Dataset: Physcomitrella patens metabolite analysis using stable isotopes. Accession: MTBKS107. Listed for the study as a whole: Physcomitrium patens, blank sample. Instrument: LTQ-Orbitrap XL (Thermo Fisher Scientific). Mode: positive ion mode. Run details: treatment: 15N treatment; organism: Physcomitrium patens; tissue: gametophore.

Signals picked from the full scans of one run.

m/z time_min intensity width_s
309.097 17.11 2.7e5 10
785.194 17.14 5.5e5 11
180.643 17.14 1.7e5 8
385.153 17.16 1.8e5 8
370.210 17.18 1.0e6 9
371.705 17.18 7.7e5 9
739.413 17.18 5.0e5 8
214.655 17.18 5.0e5 8
742.403 17.18 4.5e5 8
555.262 17.18 3.5e5 6
370.708 17.18 2.6e5 8
217.147 17.21 5.8e5 8
371.207 17.21 5.0e5 9
216.649 17.21 1.9e5 8
216.150 17.21 1.4e5 17
189.171 17.24 2.0e5 9
187.656 17.24 2.0e5 14
189.119 17.24 1.8e5 11
702.288 17.24 1.7e5 8
188.638 17.24 1.7e5 15
187.646 17.24 1.6e5 14
189.180 17.24 1.4e5 9
181.050 17.26 1.0e6 9
374.173 17.26 7.7e5 8
747.338 17.26 6.2e5 8
317.214 17.26 6.1e5 11
358.199 17.26 6.0e5 8
247.136 17.26 5.1e5 11
286.191 17.26 5.0e5 9
359.196 17.26 4.5e5 8
263.102 17.26 4.1e5 14
531.241 17.26 3.4e5 8
287.188 17.26 3.3e5 8
163.039 17.26 3.2e5 9
303.198 17.26 2.9e5 8
372.179 17.26 2.6e5 8
121.078 17.26 2.5e5 12
529.247 17.26 2.3e5 5
743.350 17.26 2.3e5 9
314.223 17.26 1.8e5 14
373.176 17.26 1.7e5 6
578.307 17.26 1.6e5 12
187.142 17.26 1.6e5 11
187.162 17.26 1.5e5 8
745.343 17.26 1.5e5 6
578.554 17.26 1.4e5 11
379.291 17.29 9.5e5 11
188.652 17.29 6.6e5 11
189.140 17.29 6.1e5 11
189.156 17.29 5.5e5 8
359.695 17.29 4.9e5 9
189.160 17.29 3.1e5 9
189.132 17.29 2.8e5 8
189.129 17.29 2.6e5 14
320.193 17.29 2.5e5 11
188.640 17.29 2.4e5 14
188.633 17.29 2.2e5 14
188.610 17.29 1.9e5 11
246.139 17.29 1.8e5 9
188.613 17.29 1.8e5 15
189.123 17.29 1.7e5 9
746.340 17.29 1.7e5 11
578.423 17.29 1.7e5 11
189.167 17.29 1.7e5 14
373.674 17.29 1.7e5 9
316.217 17.29 1.6e5 11
187.141 17.29 1.6e5 9
189.126 17.29 1.5e5 12
225.102 17.29 1.5e5 12
187.159 17.29 1.5e5 12
578.373 17.29 1.4e5 9
189.142 17.31 1.1e6 18
189.141 17.31 9.3e5 14
249.159 17.31 4.8e5 9
188.644 17.31 4.1e5 8
353.126 17.31 3.8e5 9
187.156 17.31 3.6e5 14
187.146 17.31 2.8e5 9
377.299 17.31 2.7e5 20
188.144 17.31 2.6e5 6
198.242 17.31 2.4e5 8
189.163 17.31 1.9e5 12
377.271 17.31 1.9e5 24
422.727 17.31 1.5e5 12
189.185 17.31 1.4e5 12
394.235 17.34 1.0e6 14
339.312 17.34 5.3e5 9
187.155 17.34 4.8e5 27
423.226 17.34 3.8e5 11
845.445 17.34 3.8e5 11
392.241 17.34 2.8e5 15
187.656 17.34 2.5e5 9
377.297 17.34 2.4e5 15
393.736 17.34 2.2e5 15
393.238 17.34 1.9e5 15
217.649 17.34 1.7e5 6
343.300 17.36 4.5e5 9
171.655 17.36 3.6e5 9
879.347 17.36 2.9e5 9
170.658 17.36 2.0e5 8
